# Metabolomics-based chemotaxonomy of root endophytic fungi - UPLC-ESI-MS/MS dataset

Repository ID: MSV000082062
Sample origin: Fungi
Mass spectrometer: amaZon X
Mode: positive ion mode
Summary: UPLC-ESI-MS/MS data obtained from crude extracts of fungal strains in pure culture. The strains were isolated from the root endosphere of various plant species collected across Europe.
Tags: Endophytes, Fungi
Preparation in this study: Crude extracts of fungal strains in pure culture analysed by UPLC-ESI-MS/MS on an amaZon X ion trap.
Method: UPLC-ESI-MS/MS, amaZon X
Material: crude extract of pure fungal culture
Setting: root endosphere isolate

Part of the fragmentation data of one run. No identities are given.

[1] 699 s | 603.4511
- 5-25%: 313.1224,349.2066,516.3011,542.2659,586.1940
- >25%: 515.3062,541.2216,559.2382,560.2302,585.1920

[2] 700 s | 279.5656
- 5-25%: 223.0904
- >25%: 109.1108,123.1286,137.0751,173.1030,187.0838,243.2079,245.2301,261.1899,263.1750

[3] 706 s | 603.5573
- 5-25%: 269.1334,349.1701,516.2416,541.2388,585.1626,586.1918
- >25%: 313.0982,515.2791,559.2239,560.2284

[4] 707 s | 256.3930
- 5-25%: 107.0994,121.1288,130.1014,144.1384,172.1378,186.1497,200.1989,219.2256
- >25%: 102.1288,116.1515

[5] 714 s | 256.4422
- 5-25%: 158.1772,219.1905,233.7576
- >25%: 102.1295,116.0716,130.1141,186.1896,237.1240,238.1748,239.1558

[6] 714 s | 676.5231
- 5-25%: 337.1484,449.2240,463.2198,464.2014,550.2578
- >25%: 336.1772,350.1853,549.2734,563.2742,564.2582

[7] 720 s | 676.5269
- 5-25%: 337.1418,449.2263,464.2585,550.2314
- >25%: 336.1487,350.1841,463.2711,549.2686,563.2596,564.2686

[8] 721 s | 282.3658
- 5-25%: 109.1503,135.1745,149.1935,163.1762,177.2112,191.1999,248.2480,266.2295
- >25%: 247.2152,265.2488

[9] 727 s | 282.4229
- 5-25%: 121.1648,135.1464,137.1348,149.1452,163.1316,177.1582,248.2380,266.2006
- >25%: 247.2283,265.2269

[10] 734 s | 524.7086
- 5-25%: 314.2293,331.1886,357.7043,358.1628,360.6563,361.1720
- >25%: 313.2841,359.1966,359.6768,360.1711

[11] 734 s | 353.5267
- >25%: 224.2407,265.1479,296.9897,297.8951,308.2404,310.3344,332.0219,333.9905,335.2611,337.2083

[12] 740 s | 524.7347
- 5-25%: 314.2549,358.1809,360.6905,479.1987,505.2203,506.2992
- >25%: 313.2499,359.1854,359.7104,360.2061

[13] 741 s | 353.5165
- 5-25%: 184.0219,192.0978,240.0215,309.3299,316.0057,332.9057,336.0328,350.9224
- >25%: 334.1557,335.2017

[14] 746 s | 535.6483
- 5-25%: 369.2069,372.1509,491.2610,501.1680,505.1789,516.2838
- >25%: 247.0872,517.3073,518.2494,519.2365

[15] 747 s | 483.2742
- 5-25%: 200.2450,283.1701,311.3127,358.2218,408.2900,409.2262,464.2672,465.2716
- >25%: 355.2019,357.1976

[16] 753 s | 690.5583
- >25%: 336.1710,350.1953,463.2310,563.2670,564.2814,577.2623,670.3665,671.3702,672.3041,673.3563

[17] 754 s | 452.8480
- <5%: 184.1696
- 5-25%: 310.3695,313.3421,433.3044
- >25%: 312.3601

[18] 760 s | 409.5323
- 5-25%: 283.1402,365.2328,383.2525,392.2532
- >25%: 267.0918,284.1525,285.2017,381.2551,382.2470,391.2661

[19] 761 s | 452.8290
- 5-25%: 184.1908,310.3171,313.3049,409.1693,411.1893,433.3138,434.2533,435.2883,436.2999
- >25%: 312.3393

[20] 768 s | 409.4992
- 5-25%: 190.0989,221.1953,284.1251,285.0865,307.1913,325.0886,392.2327
- >25%: 283.1721,381.2484,391.2472

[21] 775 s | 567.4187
- 5-25%: 195.0804,222.2035,265.0753,336.0967,449.2274,548.4037
- >25%: 221.0885,223.0394,271.0522,319.2162

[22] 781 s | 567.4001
- >25%: 221.1742,223.0829,271.0750,319.1795,335.1628,379.2488,453.1689,523.2135,548.3608,549.2999

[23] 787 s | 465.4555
- <5%: 405.1201
- 5-25%: 296.3083,353.1841,355.0729,358.2272,420.0997,446.3235,447.1530,449.2502
- >25%: 357.2104

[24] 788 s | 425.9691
- 5-25%: 255.0893,281.1117,380.2324,381.2569,406.2632,408.3048,409.2469
- >25%: 283.1202,379.2536,407.2466

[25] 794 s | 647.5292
- 5-25%: 329.1217,347.1404,592.3134,628.3704,629.3014,630.2695
- >25%: 385.1817,441.2057,442.2437,591.3196

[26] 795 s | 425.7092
- 5-25%: 284.0953,381.2593,391.2282,409.1632
- >25%: 283.1187,379.2339,380.2531,406.3410,407.2632,408.2440

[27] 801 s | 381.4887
- 5-25%: 217.1456
- >25%: 135.1407,177.0837,184.9907,249.2092,320.1470,322.1155,329.3029,361.2091,363.0219

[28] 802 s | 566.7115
- <5%: 415.1861
- 5-25%: 342.3101,385.7468,388.7042,389.2481,507.2237
- >25%: 341.3035,387.2347,387.7048,388.1990

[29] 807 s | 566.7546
- 5-25%: 342.3042,385.7236,388.7019,389.1946,507.2029,551.3135
- >25%: 341.3098,387.2252,387.7097,388.2141

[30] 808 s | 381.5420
- >25%: 191.0841,193.0218,197.0532,198.9076,311.0846,319.2097,338.2405,339.0500,362.3458,363.1295

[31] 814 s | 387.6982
- <5%: 242.9056,255.1751
- 5-25%: 241.0178,254.1210,267.2070,342.2966
- >25%: 341.2807

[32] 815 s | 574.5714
- 5-25%: 259.2158,276.3306,277.2645,376.3257,394.3429
- >25%: 280.2482,538.4950,539.4741,556.4715,557.4717

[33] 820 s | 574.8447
- 5-25%: 259.2506,276.2609,277.2145,280.2570,394.3840,539.4948,558.5067
- >25%: 538.4538,556.4434,557.4618

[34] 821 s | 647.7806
- 5-25%: 347.1407,369.1742,442.2364,592.3516,628.3945
- >25%: 385.1862,441.2690,591.3123,630.4130,631.3152

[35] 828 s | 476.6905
- <5%: 430.3528
- 5-25%: 250.2241,460.3362
- >25%: 458.3409,459.3184

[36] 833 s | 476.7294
- 5-25%: 250.2787,430.3284,460.2948
- >25%: 458.3394,459.3390

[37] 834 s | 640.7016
- 5-25%: 196.1317,284.3438,313.1288,505.3511,620.3048,621.3859,622.3764,623.3078,624.4161
- >25%: 283.2605

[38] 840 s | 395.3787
- <5%: 197.0822
- 5-25%: 199.1429,255.0965,265.1524,269.1353,307.1426,349.2393,377.2862
- >25%: 270.1247,271.1183

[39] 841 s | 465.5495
- 5-25%: 275.1478,342.3933,352.2919,395.2916,405.2605,448.3169
- >25%: 353.2473,354.2625,422.3786,446.2929

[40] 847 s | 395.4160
- 5-25%: 224.1762,251.1497,255.0421,265.1917,269.1187,279.1920,349.1950,377.2861
- >25%: 270.0838,271.1158

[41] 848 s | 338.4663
- 5-25%: 121.1445,135.1165,149.1396,177.1148,268.2343,282.2343,304.2465,322.3281
- >25%: 303.2863,321.2717

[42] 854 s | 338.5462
- 5-25%: 121.1622,135.0984,149.1700,163.1616,177.1311,191.2373,304.3079,322.2871
- >25%: 303.3046,321.2833

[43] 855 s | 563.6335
- <5%: 545.3373,561.2544
- 5-25%: 233.0690,319.3006,354.2838,544.3992
- >25%: 353.2202

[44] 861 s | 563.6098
- 5-25%: 233.0965,283.1080,319.2357,439.3950,519.2687,520.3967,532.3525,547.3817
- >25%: 353.2253,544.4578

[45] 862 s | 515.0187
- 5-25%: 235.0660,429.2146,457.2559,471.2188,495.3317,496.2832,498.3520
- >25%: 233.0567,497.2851,513.3274

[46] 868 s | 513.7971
- <5%: 383.1203,483.4279
- 5-25%: 208.9905,234.0940,261.1816,272.9907,304.1615,496.3398
- >25%: 233.1028,303.1766

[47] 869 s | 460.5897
- 5-25%: 149.1372,192.1389,222.1229,250.2482,364.2928,414.3336,443.3106,444.3629
- >25%: 210.1040,442.3352

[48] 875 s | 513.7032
- >25%: 233.1419,283.1474,301.1873,427.3266,450.2781,469.3452,477.3412,480.2092,494.4214,497.3157

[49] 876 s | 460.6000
- 5-25%: 175.1096,265.1878,382.3204,415.2416
- >25%: 210.1006,250.2005,305.0888,366.2975,442.3591,443.2980

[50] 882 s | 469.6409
- >25%: 335.0838,339.1149,341.1435,400.1712,414.3349,421.6783,435.3023,448.2889,451.2969,453.2886

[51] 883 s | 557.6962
- >25%: 301.1463,371.2241,372.2365,431.2358,482.3250,501.3232,538.3425,539.3251,540.3792,541.3852

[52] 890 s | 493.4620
- 5-25%: 235.1191,324.2281,349.1837,382.2415,447.3551,476.4083
- >25%: 379.2406,381.2350,473.3710,474.3340

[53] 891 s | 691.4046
- <5%: 689.4302
- 5-25%: 573.3447
- >25%: 571.3840,572.3556

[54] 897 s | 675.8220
- >25%: 336.1745,389.1292,390.1570,419.1075,541.2588,542.2819,563.2672,657.3797,658.3227,673.4137

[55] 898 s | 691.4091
- <5%: 564.3619,611.3936,687.5746
- 5-25%: 563.2573,573.4598,671.3567,689.4492
- >25%: 571.3640,572.3782

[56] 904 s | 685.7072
- >25%: 313.0229,443.3345,640.3715,641.3214,668.3148,669.2504,680.6823,681.4017,682.7720,683.2466

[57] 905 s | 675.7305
- 5-25%: 463.1930,656.3681,658.4262,673.0459
- >25%: 336.1458,350.1053,549.2490,563.2640,564.2911,673.3696

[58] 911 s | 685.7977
- 5-25%: 345.3830,408.3049,426.2718,445.1156
- >25%: 552.2092,553.2404,573.1470,615.1468,641.3030,652.9949

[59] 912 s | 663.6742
- <5%: 496.2398,553.2588
- 5-25%: 495.2603,552.2812,609.2924
- >25%: 551.2752,607.2982,608.2711

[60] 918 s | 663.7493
- 5-25%: 495.2235,496.2581,552.2477,553.2410,609.2677
- >25%: 551.2853,607.3237,608.2593

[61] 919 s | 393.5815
- 5-25%: 199.1393,211.1269,251.1498,267.1526,283.2117,309.1548,335.2330,336.2493
- >25%: 268.1253,269.1631

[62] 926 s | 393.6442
- 5-25%: 199.0934,267.1837,270.1654,283.2200,291.1669,309.2493,335.2621,375.2647
- >25%: 268.1223,269.1341

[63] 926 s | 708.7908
- 5-25%: 409.2923,607.3179,608.2562,665.3743,706.4089
- >25%: 663.3530,664.3374

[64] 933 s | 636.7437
- 5-25%: 381.2658,410.3123,600.3153,601.3418,617.3781
- >25%: 599.4509,618.3456,619.3156,620.3860,621.3577

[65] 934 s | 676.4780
- 5-25%: 337.1440,354.1385,449.1842,550.2120
- >25%: 336.1660,350.1469,463.2471,549.2676,563.2656,564.2538

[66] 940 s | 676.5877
- 5-25%: 337.1284,449.2058,463.2433,550.2269,674.3599
- >25%: 336.1353,350.1687,549.2297,563.2876,564.2286

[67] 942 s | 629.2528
- 5-25%: 317.1628,609.3661,610.4177,611.2793,612.3737,627.3674
- >25%: 516.2095,573.3096,574.3003,613.3816

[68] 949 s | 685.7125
- 5-25%: 382.1253,667.3953,668.3079,682.4026
- >25%: 640.2971,641.2964,680.3649,680.6872,681.2098,683.3669

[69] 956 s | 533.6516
- 5-25%: 311.2725,489.9913,496.2966,504.3221,515.1859,515.4797,517.4460
- >25%: 253.1361,514.3896,516.4214

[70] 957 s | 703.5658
- 5-25%: 285.0823,673.4165,697.4343,701.4462
- >25%: 389.1516,419.1122,569.3556,570.2552,685.4266,686.4578

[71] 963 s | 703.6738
- 5-25%: 683.3890,684.2786
- >25%: 350.1187,389.0583,419.1780,569.3421,577.2775,685.3030,686.4112,701.4488

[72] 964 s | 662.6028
- 5-25%: 218.0934,337.1443,354.1462,450.1586,551.2617,607.2777
- >25%: 336.1300,449.2059,549.2468,550.2258

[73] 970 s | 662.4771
- 5-25%: 218.0939,337.1619,354.1367,449.2118,450.1809,551.2720,607.3353
- >25%: 336.1704,549.2239,550.2458

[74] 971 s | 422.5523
- 5-25%: 148.1171,196.0780,274.2074,296.1746,322.1881,338.3099,350.2885
- >25%: 134.0962,336.2382,337.2446

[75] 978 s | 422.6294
- 5-25%: 135.0793,148.1047,296.1531,322.2180,338.2085,350.2631,351.2574
- >25%: 134.1022,336.2624,337.2322

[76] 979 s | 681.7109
- 5-25%: 251.1079,544.2268,546.3808,679.4881
- >25%: 543.3519,545.3538,561.2341,562.2863,663.3557,664.3176

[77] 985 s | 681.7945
- >25%: 271.1286,543.3242,545.3199,555.2876,561.1754,562.2980,637.4714,663.5450,664.3803,679.4491

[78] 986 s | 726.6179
- 5-25%: 680.7458,706.4318,720.3257,720.6871,724.8879
- >25%: 681.3429,682.3431,721.0017,723.9521,724.4357

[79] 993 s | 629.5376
- 5-25%: 318.2922
- >25%: 317.1894,373.1845,410.3383,556.3870,610.4839,611.4640,612.3559,613.2881,627.4788

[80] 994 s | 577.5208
- 5-25%: 394.2038,405.2555,436.3979,479.1718,501.4942,530.3137,558.4117,559.3966,560.3870
- >25%: 575.3180

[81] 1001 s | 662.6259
- 5-25%: 218.1061,337.1362,354.1569,450.2229,551.2595,607.2796
- >25%: 336.1569,449.2242,549.2493,550.2268

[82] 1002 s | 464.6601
- 5-25%: 210.1362,239.1586,337.1749,386.3604,420.4762,445.3853
- >25%: 200.0620,254.2697,446.4025,447.3496

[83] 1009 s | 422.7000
- <5%: 134.0437
- 5-25%: 148.1121,322.2202,337.2912,350.3000,351.2847
- >25%: 336.2396

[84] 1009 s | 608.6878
- 5-25%: 355.0823
- >25%: 259.0842,514.4285,519.3592,549.3967,563.2095,574.4143,590.5091,592.3630,599.1497

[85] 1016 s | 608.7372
- >25%: 327.1955,354.3152,355.0112,547.4289,551.2516,589.4224,590.3451,590.5984,591.3619,592.4684

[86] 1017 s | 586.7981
- <5%: 570.3409
- 5-25%: 393.1797,475.3171,476.3828,568.4153,569.5115
- >25%: 474.2829,530.3085,531.2785

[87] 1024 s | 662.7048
- 5-25%: 218.0971,337.1633,354.1788,450.2704,551.2421,607.3088
- >25%: 336.1479,449.2214,549.2506,550.2244

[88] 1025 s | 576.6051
- <5%: 280.2079,557.5287
- 5-25%: 263.2045,314.3204,320.1661,560.5251
- >25%: 296.3366,319.2131,558.5419,559.5521

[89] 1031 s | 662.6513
- 5-25%: 218.1123,337.1192,354.2037,450.1440
- >25%: 336.1525,449.1950,549.2328,550.2295,551.2306,607.2921

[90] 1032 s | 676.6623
- 5-25%: 337.1603,351.1307,449.2373,550.2396
- >25%: 336.1383,350.1376,463.2702,549.2459,563.2383,564.2386

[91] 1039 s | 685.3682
- 5-25%: 354.9846,429.9934,430.9792,641.3403,665.5084
- >25%: 429.0238,640.2526,666.5834,667.5427,683.3377

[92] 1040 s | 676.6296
- 5-25%: 337.1274,354.1312,449.2354,463.2149,550.2103
- >25%: 336.1635,350.1570,549.2281,563.2723,564.2328

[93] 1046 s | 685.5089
- 5-25%: 355.0122,430.0239,665.5144,666.7559,683.3329
- >25%: 429.0258,640.2764,666.5626,667.6042,668.5819

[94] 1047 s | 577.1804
- 5-25%: 296.2861,313.2501,319.1357,503.4445,531.1928,558.1010,560.2922
- >25%: 265.2708,558.4778,575.3467

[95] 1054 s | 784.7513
- >25%: 580.1785,603.3654,748.5844,765.5295,766.8172,778.9234,779.3917,779.6966,779.9846,781.5692

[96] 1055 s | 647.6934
- 5-25%: 235.0241,291.0619,329.1610,347.1733,442.2396,535.2465,592.3233
- >25%: 385.1555,441.2359,591.3057

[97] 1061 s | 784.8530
- >25%: 529.2846,576.4476,764.6666,773.3674,778.0553,779.2050,779.6913,780.8972,781.2617,783.3275

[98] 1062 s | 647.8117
- 5-25%: 234.9941,329.1251,347.1455,348.1801,535.2457,592.3213
- >25%: 385.1969,441.2342,442.2618,591.2958

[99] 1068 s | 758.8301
- >25%: 665.2906,737.7062,738.3286,739.1337,740.1122,740.6241,753.6573,755.1104,757.0191,757.3139

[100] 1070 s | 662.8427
- 5-25%: 337.1606,449.2412,495.2665,552.3594
- >25%: 336.1659,549.2694,550.2596,551.2720,607.2872,608.3165

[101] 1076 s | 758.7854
- >25%: 502.0219,710.8054,711.2204,728.8005,736.2956,738.5408,740.2509,752.4298,755.1762,756.4890

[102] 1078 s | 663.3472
- 5-25%: 337.1604,449.1953,495.2327,550.2874,552.2039
- >25%: 336.1707,549.2357,551.3063,607.2606,608.2902

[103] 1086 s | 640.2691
- 5-25%: 197.1745,527.2935,542.5791,593.6375,612.2475,620.4954,640.2647
- >25%: 196.1017,214.1649,427.2163

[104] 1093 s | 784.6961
- >25%: 596.8362,684.5468,685.2926,685.4557,736.8714,752.7144,754.2338,760.4468,761.0175,762.5862

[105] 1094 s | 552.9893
- 5-25%: 362.8870,455.2100,472.6795,490.4973,491.8194,492.5249,522.8818,523.3861,523.7391
- >25%: 361.8933

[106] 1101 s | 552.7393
- 5-25%: 359.9048,362.9924,455.2284,471.6852,491.3980,492.5460,492.9988,523.0063,523.6162
- >25%: 361.8650

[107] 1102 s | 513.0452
- >25%: 455.2008,471.6972,484.6672,486.2815,486.7148,487.3534,489.7697,493.4787,495.2572,504.2461

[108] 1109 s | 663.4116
- 5-25%: 336.1405,449.1869,495.2809,550.2056,647.3441
- >25%: 549.2203,551.2777,552.2755,607.3269,608.2983

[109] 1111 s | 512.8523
- >25%: 435.0406,437.2170,455.1422,470.9693,486.1427,490.8418,491.6821,492.8846,494.7682,495.1563

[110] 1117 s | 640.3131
- 5-25%: 528.2779,580.7145,593.6243,594.7554,612.1923,612.8643
- >25%: 196.1204,214.1179,427.2581,527.1991

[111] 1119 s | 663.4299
- 5-25%: 336.1675,449.2278,495.2497,550.1937,647.3188
- >25%: 549.2645,551.2686,552.2933,607.2963,608.3076

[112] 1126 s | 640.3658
- 5-25%: 427.0776,428.2589,582.0704,593.6077,612.2645,616.5049,622.3312
- >25%: 196.1138,214.1103,527.2278

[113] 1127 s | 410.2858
- 5-25%: 134.0982,162.0613,289.0200,334.0486,336.1790,383.0221,387.1349
- >25%: 190.0584,283.1736,284.1548

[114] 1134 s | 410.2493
- 5-25%: 284.1356,289.0612,318.7416,336.1367,382.9560,387.6552,388.1566
- >25%: 162.0510,190.0966,283.1304

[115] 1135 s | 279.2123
- >25%: 153.0420,180.0306,200.9754,219.0305,256.9421,258.0106,259.8804,263.0233,275.9470,276.7537

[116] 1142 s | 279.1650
- 5-25%: 142.0218,148.9778,180.0121,218.0849,232.9632,237.8831,257.9978,262.0345,276.8575
- >25%: 219.0625

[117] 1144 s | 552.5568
- >25%: 231.0533,319.3655,402.2408,473.6660,480.5221,491.4284,496.5595,506.0894,527.6170,542.0847

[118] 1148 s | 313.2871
- 5-25%: 100.0445,117.0838,267.2405,293.8377
- >25%: 101.0842,110.0061,123.1346,151.1794,239.1174,257.1791
